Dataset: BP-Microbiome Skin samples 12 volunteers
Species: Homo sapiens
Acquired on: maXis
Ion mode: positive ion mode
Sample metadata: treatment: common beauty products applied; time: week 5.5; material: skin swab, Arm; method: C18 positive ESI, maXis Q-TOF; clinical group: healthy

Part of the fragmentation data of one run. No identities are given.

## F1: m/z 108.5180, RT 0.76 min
[78.000,162]; [83.006,188]; [86.005,135]; [87.004,931]; [88.005,98]
[88.955,83]; [89.942,119]; [90.948,1000]; [91.105,73]; [95.011,112]
[96.009,794]; [97.008,125]; [98.014,258]; [98.968,112]; [99.010,127]
[100.017,135]; [104.018,135]; [105.016,131]; [106.021,137]; [106.960,137]
[107.011,231]

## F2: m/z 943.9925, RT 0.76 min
[83.018,223]; [196.829,256]; [215.132,244]; [266.913,273]; [338.338,194]
[385.110,182]; [414.669,198]; [420.984,215]; [489.579,211]; [514.787,190]
[528.535,215]; [553.390,240]; [576.151,182]; [657.629,256]; [669.371,207]
[751.383,269]; [766.707,190]; [773.487,240]; [799.398,223]; [800.067,186]
[840.304,198]; [847.441,236]; [849.503,186]; [860.903,306]; [908.851,244]
[914.776,198]; [914.980,186]; [943.989,1000]

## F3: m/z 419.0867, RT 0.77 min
[120.949,123]; [127.152,89]; [129.078,105]; [163.017,91]; [189.029,96]
[233.068,117]; [237.051,117]; [262.192,103]; [265.094,121]; [315.154,101]
[316.854,98]; [326.031,91]; [329.122,121]; [337.180,96]; [339.190,130]
[355.200,156]; [355.289,105]; [357.208,210]; [357.857,112]; [373.218,91]
[375.217,1000]; [376.222,249]; [380.231,163]; [389.182,96]; [391.232,135]
[393.228,393]; [396.240,94]; [398.235,167]

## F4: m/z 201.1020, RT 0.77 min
[74.935,349]; [125.963,349]; [128.952,303]; [135.943,275]; [141.961,523]
[143.995,550]; [158.984,440]; [159.966,688]; [167.145,413]; [176.970,1000]
[177.976,651]; [178.985,257]; [186.083,440]

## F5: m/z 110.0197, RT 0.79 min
[78.003,339]; [92.901,153]; [96.008,339]; [99.012,1000]; [99.031,421]
[100.118,284]; [103.059,361]; [110.020,361]

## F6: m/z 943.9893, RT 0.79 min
[140.833,117]; [143.054,70]; [231.925,136]; [490.816,23]; [496.748,113]
[518.768,101]; [521.893,167]; [575.020,183]; [626.138,54]; [637.958,86]
[705.836,144]; [754.694,160]; [764.737,144]; [778.815,58]; [801.659,132]
[807.393,113]; [836.562,82]; [859.970,140]; [889.128,109]; [896.976,105]
[897.887,117]; [919.797,183]; [926.066,117]; [928.905,86]; [929.784,195]
[943.990,1000]

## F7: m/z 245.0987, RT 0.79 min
[110.020,150]; [112.078,251]; [143.035,264]; [229.131,370]; [245.100,1000]

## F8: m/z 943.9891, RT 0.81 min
[165.074,209]; [315.016,22]; [323.097,147]; [342.862,158]; [394.679,194]
[488.879,155]; [548.183,101]; [549.897,54]; [550.905,83]; [572.002,158]
[643.381,83]; [659.736,209]; [697.615,158]; [709.299,209]; [729.818,194]
[738.993,94]; [758.833,101]; [782.652,130]; [786.617,112]; [842.644,83]
[854.893,97]; [868.466,158]; [940.318,122]; [943.989,1000]

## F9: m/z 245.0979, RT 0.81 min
[140.116,474]; [149.096,299]; [157.117,383]; [228.015,214]; [229.132,247]
[245.101,1000]

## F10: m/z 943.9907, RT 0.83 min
[493.148,56]; [542.019,83]; [563.966,66]; [578.916,60]; [613.601,38]
[628.348,53]; [647.073,88]; [652.947,96]; [669.833,26]; [683.973,94]
[685.081,105]; [692.082,56]; [700.822,79]; [766.772,122]; [771.966,58]
[780.812,81]; [794.789,103]; [810.378,56]; [819.930,51]; [822.671,75]
[855.358,94]; [865.312,113]; [884.013,75]; [943.993,1000]

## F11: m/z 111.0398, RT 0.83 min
[79.019,457]; [87.003,480]; [97.031,559]; [99.015,1000]; [111.038,378]

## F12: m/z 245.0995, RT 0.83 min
[123.081,461]; [138.105,320]; [197.901,555]; [202.972,398]; [212.093,352]
[229.118,430]; [245.099,1000]

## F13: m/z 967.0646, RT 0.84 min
[107.962,130]; [232.928,167]; [266.958,268]; [297.940,121]; [299.067,159]
[321.930,222]; [371.956,188]; [454.946,251]; [497.710,138]; [501.366,134]
[552.936,105]; [581.924,234]; [695.003,184]; [695.821,109]; [714.232,92]
[730.173,167]; [744.732,193]; [765.496,146]; [789.994,100]; [818.707,226]
[818.787,180]; [900.581,284]; [922.010,1000]; [922.137,130]; [923.015,163]
[924.004,105]; [924.886,121]; [951.678,146]

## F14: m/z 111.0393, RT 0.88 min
[88.022,810]; [96.012,1000]; [97.031,747]; [109.036,165]

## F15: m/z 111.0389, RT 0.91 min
[81.667,226]; [82.604,78]; [87.001,249]; [89.507,184]; [98.513,1000]
[99.016,309]; [99.531,281]; [99.548,341]; [102.036,286]; [107.517,212]

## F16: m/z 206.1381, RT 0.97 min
[87.043,472]; [97.969,271]; [102.061,361]; [111.082,319]; [115.090,76]
[118.069,465]; [136.960,264]; [148.062,340]; [153.055,333]; [170.121,361]
[171.058,76]; [174.077,264]; [181.951,375]; [188.103,396]; [188.993,382]
[191.103,153]; [206.141,1000]

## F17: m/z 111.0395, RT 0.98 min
[88.023,234]; [96.010,750]; [99.011,891]; [105.012,1000]

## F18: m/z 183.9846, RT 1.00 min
[81.075,416]; [97.971,435]; [98.962,354]; [113.963,354]; [121.102,168]
[141.961,491]; [159.968,1000]; [165.003,186]; [177.978,280]

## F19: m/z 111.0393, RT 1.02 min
[87.003,331]; [96.006,444]; [97.031,1000]; [99.012,975]; [100.112,106]

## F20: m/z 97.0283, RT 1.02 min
[96.058,464]; [97.039,345]; [97.062,1000]

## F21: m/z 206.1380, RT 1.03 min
[95.047,313]; [98.093,358]; [129.110,507]; [141.085,455]; [153.087,306]
[163.942,418]; [165.057,321]; [187.967,396]; [188.127,269]; [189.079,455]
[206.142,1000]

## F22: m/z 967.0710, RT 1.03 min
[226.047,268]; [228.117,366]; [319.946,256]; [334.957,195]; [433.938,177]
[547.983,274]; [566.949,226]; [581.881,238]; [674.745,195]; [677.982,122]
[695.239,476]; [722.084,250]; [727.028,238]; [735.970,268]; [748.029,244]
[789.988,189]; [790.821,281]; [829.086,293]; [835.912,384]; [842.765,207]
[858.914,159]; [865.475,213]; [917.374,274]; [921.606,299]; [922.011,1000]
[923.007,293]; [924.016,177]; [943.955,262]

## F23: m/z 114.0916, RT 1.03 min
[96.012,532]; [114.093,1000]

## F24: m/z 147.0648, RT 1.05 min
[84.958,509]; [101.057,500]; [101.079,427]; [118.961,600]; [121.056,55]
[128.947,500]; [129.022,473]; [129.057,1000]; [147.067,500]

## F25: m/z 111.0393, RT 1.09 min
[87.006,293]; [87.504,364]; [90.525,332]; [98.512,1000]; [99.011,299]
[99.528,234]

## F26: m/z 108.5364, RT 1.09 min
[96.006,1000]

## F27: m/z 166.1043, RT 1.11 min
[84.958,706]; [123.024,541]; [123.059,1000]; [125.098,506]; [126.962,600]
[131.068,753]; [133.082,635]; [148.975,694]; [149.077,824]; [151.096,588]

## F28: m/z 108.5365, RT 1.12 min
[88.895,72]; [89.968,904]; [90.012,133]; [96.006,1000]; [96.132,193]

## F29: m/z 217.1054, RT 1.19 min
[107.055,595]; [138.058,567]; [157.062,423]; [165.092,577]; [167.098,54]
[171.090,306]; [175.038,279]; [176.961,135]; [181.081,604]; [191.026,324]
[193.944,496]; [194.939,469]; [217.105,1000]

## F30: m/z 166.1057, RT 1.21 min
[89.058,296]; [114.971,310]; [120.041,479]; [121.100,373]; [130.969,373]
[131.071,387]; [131.931,317]; [144.000,345]; [147.086,275]; [148.968,317]
[149.086,1000]; [150.013,282]

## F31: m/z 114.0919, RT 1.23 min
[83.040,351]; [114.092,1000]

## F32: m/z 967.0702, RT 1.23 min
[248.919,295]; [277.314,443]; [351.213,383]; [427.346,315]; [439.951,255]
[451.957,262]; [545.947,248]; [565.975,235]; [618.634,295]; [658.057,383]
[677.997,269]; [678.308,114]; [709.363,208]; [787.136,221]; [789.979,342]
[790.022,195]; [894.928,134]; [920.400,174]; [922.014,1000]; [923.012,349]
[924.100,208]; [924.179,101]; [924.499,87]; [932.265,94]; [935.460,376]

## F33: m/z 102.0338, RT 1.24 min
[79.015,712]; [88.025,1000]

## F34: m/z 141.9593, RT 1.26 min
[97.062,1000]

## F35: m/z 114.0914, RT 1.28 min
[97.068,625]; [114.093,1000]

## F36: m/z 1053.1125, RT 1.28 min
[90.076,144]; [114.105,325]; [129.050,806]; [132.112,1000]; [301.119,275]
[377.899,369]; [474.980,194]; [510.807,262]; [568.114,337]; [616.811,150]
[658.006,162]; [751.943,238]; [796.107,244]; [807.607,225]; [807.997,281]
[862.577,256]; [900.139,225]; [908.994,238]; [916.911,131]; [917.826,325]
[923.037,144]; [943.955,238]; [1005.948,244]; [1024.954,162]; [1029.931,206]
[1030.269,131]; [1050.686,194]; [1051.021,325]

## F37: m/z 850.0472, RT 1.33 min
[234.965,229]; [237.961,155]; [245.932,177]; [249.056,214]; [290.927,210]
[337.943,207]; [345.033,181]; [359.943,162]; [363.792,151]; [420.005,177]
[431.948,177]; [456.049,192]; [458.761,140]; [483.029,151]; [485.054,151]
[543.960,207]; [565.119,125]; [584.983,192]; [591.898,148]; [675.969,177]
[680.510,151]; [693.966,144]; [763.846,166]; [784.377,162]; [792.096,118]
[807.998,1000]; [808.839,129]; [808.991,144]

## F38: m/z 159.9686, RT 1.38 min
[97.064,440]; [97.968,785]; [124.089,396]; [130.969,354]; [131.974,561]
[140.979,474]; [141.085,526]; [141.972,457]; [142.097,388]; [159.966,1000]

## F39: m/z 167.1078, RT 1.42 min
[84.960,918]; [95.085,343]; [109.065,822]; [121.065,603]; [131.073,644]
[142.985,1000]; [144.960,794]; [148.970,575]; [149.079,603]; [151.100,822]
[162.004,123]

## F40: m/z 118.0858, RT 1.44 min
[87.001,76]; [118.086,1000]

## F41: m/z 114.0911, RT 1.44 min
[96.078,179]; [114.091,1000]

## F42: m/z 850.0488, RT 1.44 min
[245.945,295]; [248.994,224]; [295.133,262]; [320.911,202]; [376.953,290]
[449.952,240]; [467.076,301]; [478.096,279]; [508.039,93]; [524.020,273]
[537.784,295]; [545.176,66]; [563.952,158]; [564.949,219]; [636.091,169]
[643.760,208]; [669.596,251]; [675.966,421]; [676.032,229]; [676.999,120]
[700.164,131]; [730.914,219]; [756.961,224]; [789.927,229]; [807.996,1000]
[808.101,312]; [808.998,137]; [850.037,98]

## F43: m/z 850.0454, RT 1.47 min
[175.992,394]; [246.950,303]; [249.069,379]; [271.112,364]; [299.930,462]
[316.942,386]; [319.932,318]; [358.778,311]; [401.704,242]; [402.853,280]
[412.886,409]; [436.933,318]; [449.956,371]; [471.961,250]; [503.943,273]
[575.893,424]; [605.566,394]; [655.985,356]; [675.978,553]; [676.063,470]
[676.962,280]; [693.982,348]; [703.145,303]; [727.860,318]; [808.006,1000]
[808.947,492]; [810.033,364]; [829.940,341]

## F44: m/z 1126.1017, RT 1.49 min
[79.079,29]; [159.107,277]; [173.082,219]; [188.071,1000]; [189.071,257]
[204.977,272]; [205.099,903]; [206.107,340]; [454.941,262]; [595.041,131]
[631.591,267]; [646.835,83]; [690.028,117]; [698.955,121]; [774.077,194]
[804.638,257]; [899.877,126]; [922.011,539]; [923.000,165]; [925.031,58]
[926.585,68]; [944.993,121]; [960.369,112]; [1059.131,219]; [1103.726,199]
[1105.748,194]

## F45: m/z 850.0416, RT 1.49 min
[246.931,250]; [247.935,250]; [287.974,243]; [323.058,297]; [325.984,277]
[392.919,115]; [425.913,385]; [451.969,358]; [460.014,338]; [492.000,291]
[502.974,216]; [523.951,277]; [526.151,304]; [620.034,189]; [630.058,169]
[642.081,243]; [675.980,101]; [687.070,311]; [708.135,365]; [729.883,108]
[761.952,155]; [765.743,196]; [799.273,311]; [804.120,331]; [807.992,1000]
[808.285,338]; [808.551,304]; [808.974,149]

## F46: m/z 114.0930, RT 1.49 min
[86.823,232]; [97.755,167]; [114.094,1000]

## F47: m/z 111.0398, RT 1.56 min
[87.004,460]; [88.025,368]; [96.008,467]; [97.029,500]; [99.012,1000]
[104.877,132]; [105.012,401]

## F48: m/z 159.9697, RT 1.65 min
[84.962,307]; [88.936,438]; [113.084,474]; [125.982,447]; [126.047,562]
[140.998,298]; [141.087,351]; [141.956,447]; [159.968,1000]

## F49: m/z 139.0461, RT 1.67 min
[84.958,620]; [93.044,1000]; [98.084,901]; [98.954,761]; [102.972,845]
[120.979,901]; [121.041,972]; [122.942,408]

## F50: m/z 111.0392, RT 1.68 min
[88.020,930]; [88.057,634]; [99.013,1000]; [108.022,1000]

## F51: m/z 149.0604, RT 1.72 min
[76.594,205]; [149.061,1000]
